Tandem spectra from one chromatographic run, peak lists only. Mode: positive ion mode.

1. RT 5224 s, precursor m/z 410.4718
123.136   0.05
217.039   1.00
267.197   0.06
279.089   0.06
293.271   0.05
323.283   0.06
336.341   0.07
349.427   0.05
350.253   0.20
351.220   0.13
352.337   0.08
368.275   0.05
369.177   0.10
374.430   0.13
382.341   0.05
392.329   0.66
393.256   0.49

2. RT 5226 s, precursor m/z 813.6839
183.953   1.00
619.151   0.02
628.540   0.11
630.920   0.03
673.653   0.05
674.663   0.02
683.382   0.02
725.771   0.03
726.642   0.02
739.357   0.04
753.853   0.05
754.542   0.07
755.572   0.05
756.511   0.04
777.772   0.04
795.055   0.05
795.752   0.40
796.743   0.07

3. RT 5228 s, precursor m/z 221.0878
90.953   0.01
102.952   0.01
104.968   0.04
116.968   0.02
118.984   0.32
132.999   0.02
136.994   0.01
160.927   0.01
161.031   0.29
179.041   0.09
179.105   0.01
221.088   1.00

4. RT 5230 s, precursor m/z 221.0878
109.139   0.08
111.124   0.04
121.084   0.04
125.030   0.05
133.075   0.06
147.149   0.04
149.111   0.09
150.998   0.09
161.071   0.24
163.032   0.13
164.051   0.05
165.103   0.17
175.192   0.11
177.146   0.05
179.146   0.22
193.208   0.04
203.117   1.00
204.075   0.05

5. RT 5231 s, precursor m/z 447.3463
85.080   0.17
99.120   0.14
141.054   0.70
148.951   0.04
167.019   0.01
289.076   1.00
289.973   0.01
307.137   0.26
429.322   0.02
431.183   0.02

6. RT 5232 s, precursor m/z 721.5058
123.041   0.07
184.073   1.00
185.077   0.11
206.825   0.05
226.811   0.07
232.191   0.05
235.742   0.05
293.277   0.05
325.160   0.06
343.690   0.05
351.262   0.06
409.472   0.05
465.238   0.06
521.041   0.05
635.686   0.05
681.491   0.05

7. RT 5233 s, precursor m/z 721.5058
183.980   0.27
387.149   0.18
517.353   0.15
531.310   0.19
533.370   0.21
547.322   0.15
575.406   0.17
591.442   0.22
597.470   0.21
647.500   0.24
658.814   0.13
661.557   0.87
663.496   0.25
664.643   0.22
665.386   0.23
677.684   0.13
703.053   0.25
703.656   1.00

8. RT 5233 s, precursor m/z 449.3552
95.085   0.05
97.102   0.05
109.101   0.05
111.117   0.04
123.081   0.03
123.116   0.07
137.132   0.05
139.843   0.03
149.023   0.10
150.027   0.08
151.027   0.04
151.148   0.04
358.409   0.03
361.307   0.06
411.122   0.04
431.319   0.06
431.399   0.05
449.359   1.00

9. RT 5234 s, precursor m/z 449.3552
85.057   0.26
99.068   0.22
100.063   0.13
141.049   0.94
142.052   0.73
143.139   0.22
289.216   0.51
290.154   0.98
291.083   1.00
307.138   0.09
308.206   0.30
309.187   0.30
361.315   0.12
389.269   0.29
391.332   0.15
431.340   0.70
432.239   0.10
433.115   0.09

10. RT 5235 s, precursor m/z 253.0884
123.084   0.05
125.111   0.04
137.061   0.03
165.143   0.03
168.975   0.07
177.045   0.03
179.102   0.06
181.044   0.02
193.009   0.22
194.959   0.28
196.015   0.02
197.113   0.04
207.119   0.09
210.091   0.03
210.969   1.00
217.165   0.11
225.190   0.04
235.136   0.60

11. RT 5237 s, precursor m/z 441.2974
129.093   0.11
137.075   0.12
195.059   0.15
251.099   0.19
253.121   0.18
269.142   0.21
281.253   0.13
283.135   0.37
309.162   0.26
311.135   0.31
315.196   0.20
353.234   0.21
367.269   0.25
381.317   0.42
383.291   0.21
405.268   0.16
423.334   1.00
424.349   0.25

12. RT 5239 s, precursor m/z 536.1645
100.112   0.06
147.066   0.04
149.045   0.58
167.055   0.11
221.084   0.11
223.063   0.12
225.043   0.03
239.095   0.05
281.051   0.79
299.062   1.00
326.966   0.05
341.018   0.10
344.976   0.24
358.846   0.03
359.028   0.16
415.037   0.46
417.857   0.13
476.871   0.14

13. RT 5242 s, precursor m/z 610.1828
100.112   0.03
149.045   0.17
167.056   0.02
221.084   0.29
225.043   0.02
239.095   0.14
266.999   0.05
281.051   0.15
283.263   0.11
285.010   0.29
299.062   0.18
311.294   0.02
344.977   0.05
355.070   1.00
400.985   0.12
415.037   0.08
418.995   0.08
489.060   0.02

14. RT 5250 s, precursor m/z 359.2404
100.123   0.08
123.033   0.09
163.134   0.08
165.087   0.08
177.186   0.08
179.122   0.07
197.117   0.22
211.129   0.10
247.248   0.16
253.252   0.09
255.238   0.19
271.138   0.44
285.137   0.12
299.119   0.24
301.184   0.15
317.193   0.19
341.249   1.00
342.319   0.37

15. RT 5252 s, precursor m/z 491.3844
255.170   0.07
269.116   0.06
329.281   0.07
373.312   0.05
377.227   0.07
392.332   0.08
403.278   0.19
417.248   0.11
429.298   0.07
431.265   0.33
432.134   0.06
433.197   0.18
435.242   0.14
445.409   0.06
455.351   0.09
473.345   1.00
474.416   0.16
482.814   0.13

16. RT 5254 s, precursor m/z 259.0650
147.012   0.07
151.019   0.08
157.058   0.27
163.135   0.13
175.146   0.18
185.056   0.10
187.134   0.10
198.083   0.08
199.144   0.47
201.097   0.16
203.086   0.16
217.062   0.81
217.965   0.13
223.185   0.12
227.113   0.22
231.235   0.11
241.067   1.00
242.144   0.66

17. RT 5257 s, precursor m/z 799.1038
183.976   0.25
411.149   0.13
429.045   0.23
525.475   0.16
605.130   0.23
657.631   0.18
685.571   0.12
711.717   0.14
738.061   0.17
739.496   0.90
740.649   0.33
741.542   0.26
755.659   0.28
762.749   0.12
763.717   0.13
780.756   0.68
781.681   1.00
782.610   0.12

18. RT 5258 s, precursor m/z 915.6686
469.337   1.00
470.256   0.03
483.498   0.02
655.639   0.01
699.722   0.01
741.743   0.02
743.317   0.02
785.555   0.02
827.134   0.02
830.724   0.02
855.861   0.05
856.794   0.02
857.861   0.04
870.827   0.02
879.868   0.02
897.076   0.04
897.835   0.11
898.898   0.02

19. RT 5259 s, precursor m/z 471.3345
209.102   0.33
237.072   0.17
255.207   0.17
270.303   0.38
271.297   0.47
297.275   0.19
309.158   0.18
325.134   0.22
330.347   0.19
331.231   0.22
341.218   0.37
383.306   0.23
397.204   0.30
411.277   0.29
413.324   0.25
441.121   0.15
453.356   1.00
454.360   0.35

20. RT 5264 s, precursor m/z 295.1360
109.135   0.04
123.039   0.07
137.009   0.05
149.031   0.06
181.154   0.03
183.194   0.03
193.107   0.03
207.108   0.05
221.185   0.05
235.103   0.14
237.029   1.00
237.825   0.03
249.179   0.07
251.147   0.03
253.111   0.06
259.158   0.09
277.178   0.80
278.125   0.03

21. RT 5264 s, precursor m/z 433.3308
98.984   1.00
100.112   0.01
109.101   0.02
137.058   0.01
149.023   0.37
208.953   0.12
210.950   0.17
212.948   0.02
239.001   0.02
320.917   0.02
322.918   0.01

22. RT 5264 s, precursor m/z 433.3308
85.095   0.32
99.061   0.14
127.043   0.58
141.041   0.58
148.935   0.18
208.933   0.06
210.937   0.10
275.015   1.00
289.047   0.97
293.120   0.30
307.093   0.28
318.925   0.12
320.883   0.74
322.892   0.51
375.273   0.06
414.444   0.05
415.293   0.17
433.327   0.20

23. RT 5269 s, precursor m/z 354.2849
103.072   1.00
163.096   0.01
175.064   0.66
335.320   0.01
336.384   0.07
337.237   0.30

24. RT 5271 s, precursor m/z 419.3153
71.084   0.07
85.085   0.16
113.011   0.03
123.091   0.03
127.037   0.59
141.166   0.04
148.915   0.08
197.089   0.03
260.969   0.05
275.049   1.00
289.025   0.08
293.130   0.21
359.078   0.04
361.166   0.03
363.239   0.04
377.132   0.04
401.318   0.22
402.332   0.05

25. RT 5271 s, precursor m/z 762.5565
100.112   0.90
125.000   0.05
184.073   1.00
185.077   0.04
186.077   0.02
439.202   0.03
495.266   0.20
551.329   0.12
607.391   0.03

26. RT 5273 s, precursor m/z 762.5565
183.956   0.18
281.064   0.02
505.139   0.01
506.199   0.02
507.079   0.01
577.575   0.04
607.477   0.07
621.629   0.01
663.444   1.00
664.239   0.05
702.140   0.03
702.772   0.01
704.609   0.02
719.545   0.02
726.577   0.02
743.953   0.04
744.687   0.10
745.734   0.05

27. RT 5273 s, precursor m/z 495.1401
217.017   0.01
259.065   1.00
327.078   0.01
383.141   0.07
439.203   0.19

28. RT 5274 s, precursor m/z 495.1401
259.025   1.00
383.085   0.01
407.394   0.01
421.276   0.01
435.251   0.04
437.276   0.02
439.183   0.24
459.378   0.01
476.386   0.04
477.346   0.07

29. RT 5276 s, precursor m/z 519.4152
255.106   0.10
294.973   0.08
313.269   0.15
327.252   0.08
371.216   0.09
387.291   0.10
403.266   0.09
420.346   0.08
431.276   0.10
445.351   0.17
459.375   0.29
460.367   0.09
461.350   0.30
473.555   0.09
483.517   0.09
501.482   1.00
502.369   0.18
503.261   0.13

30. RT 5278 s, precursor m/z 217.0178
99.116   0.13
111.068   0.07
115.103   0.06
129.027   0.05
140.030   0.07
143.133   0.06
155.084   0.74
157.032   0.97
158.082   0.14
159.082   0.20
170.183   0.06
171.152   0.12
173.147   0.80
175.158   0.31
175.956   0.52
185.134   0.12
199.074   1.00
200.200   0.13

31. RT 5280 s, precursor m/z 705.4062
123.041   0.14
137.057   0.08
181.083   0.15
184.073   0.52
253.141   0.10
259.064   1.00
327.077   0.14
350.796   0.06
385.045   0.06
410.094   0.07
413.762   0.07
453.220   0.18
457.410   0.07
469.334   0.14
548.251   0.07
579.357   0.10
640.572   0.07
676.731   0.06

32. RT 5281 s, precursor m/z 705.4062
184.065   0.04
259.001   0.61
469.351   1.00
473.373   0.03
499.360   0.03
515.347   0.02
519.369   0.02
573.527   0.03
575.392   0.03
579.450   0.10
617.542   0.03
631.431   0.05
645.662   0.10
647.532   0.05
669.698   0.03
686.814   0.04
687.649   0.17
688.841   0.02

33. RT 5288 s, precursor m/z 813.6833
183.969   1.00
253.045   0.02
619.142   0.03
628.467   0.19
629.241   0.02
630.762   0.03
651.462   0.02
673.600   0.04
728.552   0.03
739.610   0.03
753.637   0.08
754.565   0.07
755.698   0.06
756.654   0.03
771.717   0.02
794.732   0.04
795.734   0.45
796.683   0.07

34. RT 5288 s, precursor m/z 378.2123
97.065   0.56
99.045   0.38
100.113   0.30
109.038   0.26
109.101   0.46
110.981   0.27
123.081   0.50
123.116   0.31
129.866   0.28
164.106   0.38
204.139   0.34
222.151   0.42
291.103   0.29
320.003   0.38
360.261   1.00
366.416   0.30

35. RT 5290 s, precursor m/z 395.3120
109.080   0.08
123.063   0.13
125.158   0.08
137.115   0.06
151.159   0.19
165.146   0.09
179.174   0.07
193.160   0.09
207.200   0.07
277.289   0.08
307.133   0.06
321.232   0.09
335.217   0.33
337.255   0.10
349.306   0.10
359.393   0.22
377.323   1.00
378.327   0.11

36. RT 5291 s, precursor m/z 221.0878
90.952   0.01
102.953   0.01
104.968   0.04
116.968   0.02
118.984   0.35
132.999   0.02
136.994   0.01
160.927   0.01
161.031   0.29
179.041   0.08
221.088   1.00

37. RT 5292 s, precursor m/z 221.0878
109.047   0.06
111.095   0.04
123.110   0.08
125.057   0.06
132.984   0.08
137.028   0.07
149.121   0.07
151.040   0.06
161.078   0.37
163.094   0.15
165.154   0.13
175.143   0.15
177.032   0.09
179.090   0.11
180.003   0.04
185.163   0.04
193.130   0.09
203.126   1.00

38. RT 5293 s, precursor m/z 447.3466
99.071   0.17
141.112   0.68
148.975   0.05
289.090   1.00
289.972   0.02
307.177   0.30
431.168   0.02

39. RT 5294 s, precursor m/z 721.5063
100.112   0.12
105.856   0.04
112.074   0.04
123.042   0.08
181.083   0.08
184.073   1.00
185.077   0.17
205.888   0.05
229.840   0.05
237.141   0.05
291.297   0.04
404.048   0.05
424.495   0.06
713.263   0.05

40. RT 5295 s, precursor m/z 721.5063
184.012   0.22
393.321   0.13
461.449   0.14
469.377   0.17
515.452   0.14
517.316   0.18
519.397   0.21
575.479   0.28
589.411   0.23
619.562   0.14
647.515   0.31
661.447   0.82
663.672   0.18
675.733   0.15
685.723   0.17
702.790   0.38
703.703   1.00
704.637   0.21

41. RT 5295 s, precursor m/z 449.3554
95.086   0.06
97.102   0.03
109.101   0.08
111.117   0.04
123.081   0.04
123.117   0.10
125.133   0.03
149.023   0.11
150.027   0.09
151.028   0.04
343.120   0.03
361.272   0.05
387.324   0.05
397.472   0.03
402.808   0.03
431.317   0.06
449.359   1.00

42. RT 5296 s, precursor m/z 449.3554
85.056   0.24
86.110   0.09
99.103   0.17
100.127   0.13
141.116   0.81
142.089   0.68
143.173   0.14
289.150   0.47
290.171   0.88
291.136   1.00
308.162   0.27
309.175   0.39
349.278   0.10
361.229   0.07
389.264   0.25
391.309   0.15
431.355   0.91
432.367   0.11

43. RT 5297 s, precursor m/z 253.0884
59.036   0.07
111.055   0.03
123.064   0.03
137.165   0.02
139.132   0.03
168.929   0.09
177.087   0.03
179.005   0.06
193.014   0.14
194.967   0.23
197.034   0.05
207.111   0.06
210.922   1.00
211.784   0.03
217.065   0.12
225.054   0.03
235.113   0.66
236.157   0.03

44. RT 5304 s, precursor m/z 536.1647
100.112   0.05
147.065   0.04
149.045   0.44
167.055   0.10
221.084   0.11
223.063   0.10
239.095   0.06
281.051   0.81
299.062   1.00
326.966   0.04
341.018   0.09
344.977   0.12
358.845   0.03
359.028   0.14
415.037   0.56
417.857   0.11
476.870   0.25
503.107   0.11

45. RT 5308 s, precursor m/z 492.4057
221.219   0.02
309.298   0.02
321.400   0.03
361.264   0.02
363.368   0.03
379.181   0.03
393.349   0.03
405.400   0.03
419.386   0.04
433.288   0.13
435.393   0.05
447.481   0.16
448.357   1.00
449.264   0.03
451.268   0.03
457.399   0.04
475.387   0.36
476.290   0.07

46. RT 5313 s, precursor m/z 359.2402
101.120   0.03
123.044   0.05
179.127   0.03
197.054   0.04
211.130   0.06
237.230   0.03
247.210   0.04
271.268   0.07
285.084   0.08
299.102   0.11
301.159   0.05
313.367   0.05
317.007   0.05
323.216   0.05
324.950   0.03
341.282   0.37
342.287   0.09
359.237   1.00

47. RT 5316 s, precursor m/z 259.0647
135.111   0.15
147.088   0.09
149.099   0.09
156.957   0.34
163.100   0.09
171.105   0.14
174.013   0.10
184.113   0.08
187.122   0.10
189.128   0.14
199.064   0.39
201.127   0.27
213.126   0.19
216.966   0.89
227.151   0.11
231.121   0.10
241.111   1.00
242.177   0.33

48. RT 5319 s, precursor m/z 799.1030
184.048   0.19
429.199   0.23
553.580   0.14
605.058   0.14
657.716   0.17
710.724   0.11
711.757   0.13
725.386   0.12
738.719   0.14
739.718   1.00
740.646   0.32
741.675   0.18
754.869   0.12
755.670   0.21
756.745   0.15
763.051   0.14
780.791   0.61
781.750   0.87

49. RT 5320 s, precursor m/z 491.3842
255.191   0.08
297.203   0.05
361.237   0.06
391.289   0.05
392.278   0.10
403.274   0.19
417.416   0.08
431.281   0.31
432.226   0.06
433.251   0.14
435.211   0.12
445.419   0.06
449.300   0.06
450.006   0.09
455.314   0.08
473.336   1.00
474.387   0.09
483.084   0.15

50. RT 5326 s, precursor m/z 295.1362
123.086   0.06
149.156   0.11
177.165   0.08
181.148   0.06
207.027   0.07
219.129   0.05
221.181   0.08
223.193   0.05
235.173   0.21
237.088   1.00
238.226   0.05
239.208   0.04
249.202   0.09
253.159   0.08
259.296   0.12
263.314   0.05
277.205   0.96
278.332   0.07

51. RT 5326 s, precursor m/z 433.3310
98.984   1.00
100.989   0.01
109.101   0.02
123.042   0.01
149.023   0.36
208.953   0.13
210.950   0.16
212.947   0.02
239.000   0.02
320.921   0.01
322.917   0.01
345.279   0.01

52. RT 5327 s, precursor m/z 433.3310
85.100   0.33
99.046   0.15
127.077   0.63
141.089   0.66
149.074   0.17
208.979   0.05
210.885   0.06
275.090   1.00
289.064   0.99
293.153   0.25
307.171   0.26
318.920   0.10
320.921   0.55
322.908   0.48
345.212   0.06
373.226   0.05
415.388   0.25
416.317   0.05

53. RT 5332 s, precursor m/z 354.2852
103.044   1.00
175.029   0.72
294.196   0.01
335.334   0.01
336.331   0.07
337.208   0.30

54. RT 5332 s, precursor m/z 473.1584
103.076   0.12
116.968   0.18
123.041   0.08
134.979   0.04
181.084   0.05
195.036   1.00
195.099   0.06
197.078   0.04
209.078   0.06
237.083   0.40
255.121   0.06
267.121   0.10
296.942   0.09
313.164   0.04
341.157   0.09
361.158   0.09
399.200   0.05
417.219   0.16

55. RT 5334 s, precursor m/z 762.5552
100.112   0.82
125.000   0.05
184.073   1.00
185.077   0.04
186.077   0.02
439.200   0.03
495.265   0.19
551.328   0.11
607.389   0.02

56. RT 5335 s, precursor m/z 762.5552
184.005   0.19
505.142   0.01
506.288   0.02
577.508   0.01
607.398   0.08
621.681   0.01
645.606   0.02
663.487   1.00
664.416   0.04
674.634   0.01
702.697   0.02
704.144   0.01
704.970   0.01
719.691   0.01
726.831   0.01
743.920   0.03
744.760   0.12
745.713   0.06

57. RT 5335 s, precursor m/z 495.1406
100.112   0.01
217.017   0.02
259.065   1.00
327.078   0.03
383.140   0.12
439.203   0.22

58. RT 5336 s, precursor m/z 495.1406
259.011   1.00
259.864   0.02
407.278   0.02
435.299   0.04
437.225   0.01
439.183   0.18
459.425   0.01
476.362   0.03
477.352   0.08

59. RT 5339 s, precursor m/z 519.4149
253.160   0.08
255.058   0.08
371.284   0.08
387.284   0.09
429.269   0.08
431.329   0.15
443.303   0.08
445.290   0.13
459.340   0.25
460.510   0.09
461.413   0.24
462.334   0.08
473.425   0.08
483.348   0.08
500.780   0.13
501.412   1.00
502.369   0.26
503.330   0.12

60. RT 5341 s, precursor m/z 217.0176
113.109   0.05
121.121   0.09
135.043   0.06
140.899   0.04
143.141   0.08
155.099   0.59
157.005   0.81
157.958   0.17
159.094   0.08
161.209   0.06
171.121   0.12
173.174   0.71
175.171   0.21
175.909   0.45
181.152   0.07
185.053   0.08
199.120   1.00
200.205   0.15

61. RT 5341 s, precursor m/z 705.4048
98.018   0.03
123.041   0.07
181.083   0.04
184.073   0.33
193.084   0.03
194.906   0.03
195.099   0.05
197.079   0.06
236.061   0.03
239.127   0.03
255.119   0.07
259.065   1.00
307.149   0.03
336.253   0.04
369.192   0.04
453.218   0.11
469.329   0.27
579.361   0.14

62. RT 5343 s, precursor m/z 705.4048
184.053   0.04
259.004   0.57
469.329   1.00
470.201   0.04
501.409   0.04
515.332   0.03
559.410   0.04
573.442   0.03
575.389   0.05
579.414   0.07
617.466   0.03
631.371   0.05
645.372   0.10
646.439   0.03
647.538   0.04
686.659   0.03
687.634   0.18
688.537   0.04

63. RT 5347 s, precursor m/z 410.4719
100.115   0.08
164.026   0.06
216.961   1.00
267.069   0.06
279.169   0.08
311.239   0.06
325.055   0.06
350.213   0.28
351.259   0.17
352.258   0.08
353.221   0.07
364.446   0.07
365.388   0.06
369.162   0.07
374.368   0.08
375.302   0.06
392.303   0.88
393.211   0.48

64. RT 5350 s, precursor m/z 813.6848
183.978   1.00
571.802   0.03
627.652   0.03
628.550   0.10
631.035   0.03
657.275   0.03
673.544   0.02
725.684   0.03
726.630   0.02
739.566   0.05
753.726   0.11
754.586   0.06
755.799   0.04
756.724   0.04
771.547   0.03
795.116   0.07
795.745   0.32
796.773   0.05

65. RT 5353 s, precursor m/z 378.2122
99.094   0.11
111.090   0.15
113.119   0.10
115.092   0.13
123.082   0.11
155.111   0.09
248.146   0.11
291.181   0.09
304.193   0.10
318.228   0.18
319.153   0.12
321.358   0.11
336.251   0.07
342.314   0.12
343.256   0.14
359.330   0.21
360.273   1.00
361.218   0.63

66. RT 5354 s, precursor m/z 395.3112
95.077   0.05
109.142   0.06
123.037   0.10
125.119   0.06
137.097   0.07
151.085   0.16
193.181   0.10
283.154   0.06
307.248   0.12
321.284   0.09
335.220   0.26
337.233   0.08
349.257   0.10
353.361   0.05
359.333   0.13
377.293   1.00
378.276   0.15
395.307   0.27

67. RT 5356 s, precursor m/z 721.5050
100.112   0.08
113.037   0.05
123.042   0.11
149.907   0.05
165.130   0.05
172.847   0.05
177.835   0.06
181.083   0.09
184.073   1.00
185.076   0.09
197.074   0.05
239.126   0.05
273.310   0.06
277.034   0.05
455.966   0.06
467.336   0.05
574.942   0.05

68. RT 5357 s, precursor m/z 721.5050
184.043   0.32
325.261   0.15
361.296   0.15
461.467   0.18
517.429   0.18
563.448   0.18
575.486   0.21
591.442   0.37
595.435   0.16
597.649   0.18
605.428   0.19
633.461   0.27
647.557   0.33
661.581   0.96
663.576   0.21
687.489   0.17
703.469   1.00
704.913   0.21

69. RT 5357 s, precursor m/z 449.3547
97.101   0.05
109.101   0.08
112.085   0.03
122.036   0.03
123.117   0.08
137.134   0.04
149.023   0.08
150.026   0.08
195.024   0.03
361.200   0.03
361.307   0.04
363.976   0.02
389.238   0.03
389.278   0.03
395.470   0.02
431.343   0.05
431.413   0.04
449.360   1.00

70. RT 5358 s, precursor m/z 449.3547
85.079   0.23
99.088   0.20
141.069   0.68
142.051   0.62
143.116   0.19
289.139   0.32
290.129   0.91
291.089   1.00
307.176   0.10
308.210   0.29
309.224   0.35
361.243   0.11
389.338   0.31
391.281   0.18
413.399   0.09
431.296   0.79
432.306   0.09
449.360   0.59

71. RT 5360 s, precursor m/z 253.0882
100.112   0.06
108.927   0.61
109.101   0.04
116.968   0.07
123.080   0.04
123.117   0.03
126.937   0.13
132.963   0.21
149.133   0.04
150.973   0.05
168.984   1.00
179.067   0.05
195.036   0.07
195.101   0.04
211.031   0.22
217.159   0.03
235.128   0.02
235.166   0.03

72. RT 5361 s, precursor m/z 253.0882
109.001   0.02
111.120   0.03
121.144   0.02
123.077   0.05
125.027   0.02
137.023   0.05
139.063   0.02
151.070   0.03
168.989   0.07
177.095   0.04
179.062   0.05
193.060   0.18
195.003   0.24
197.050   0.03
207.122   0.05
210.937   1.00
217.082   0.15
235.097   0.57

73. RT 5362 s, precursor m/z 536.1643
147.065   0.04
149.045   0.57
167.056   0.12
221.084   0.12
223.064   0.11
225.043   0.04
239.095   0.07
281.051   0.79
299.062   1.00
320.920   0.06
326.965   0.06
341.018   0.11
344.976   0.24
358.844   0.06
359.029   0.16
415.037   0.45
417.857   0.21
476.871   0.21

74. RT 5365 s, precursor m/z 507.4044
95.086   0.38
97.101   0.70
100.112   0.83
109.101   0.97
111.117   0.52
121.099   0.31
123.042   0.47
123.117   0.82
149.133   0.47
181.083   0.37
243.016   0.60
271.047   0.55
295.144   0.34
425.062   0.48
447.268   0.33
460.723   0.31
488.949   0.32
489.470   1.00

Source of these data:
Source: Mus musculus
MS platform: LTQ Orbitrap Velos Pro
Time: 1 days
Treatment: mock inoculation (PBS)
Method: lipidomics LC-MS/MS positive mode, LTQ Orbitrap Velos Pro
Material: lung
Dataset: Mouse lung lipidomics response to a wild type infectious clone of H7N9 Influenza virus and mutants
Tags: omics, lipidomics, H7N9
MassIVE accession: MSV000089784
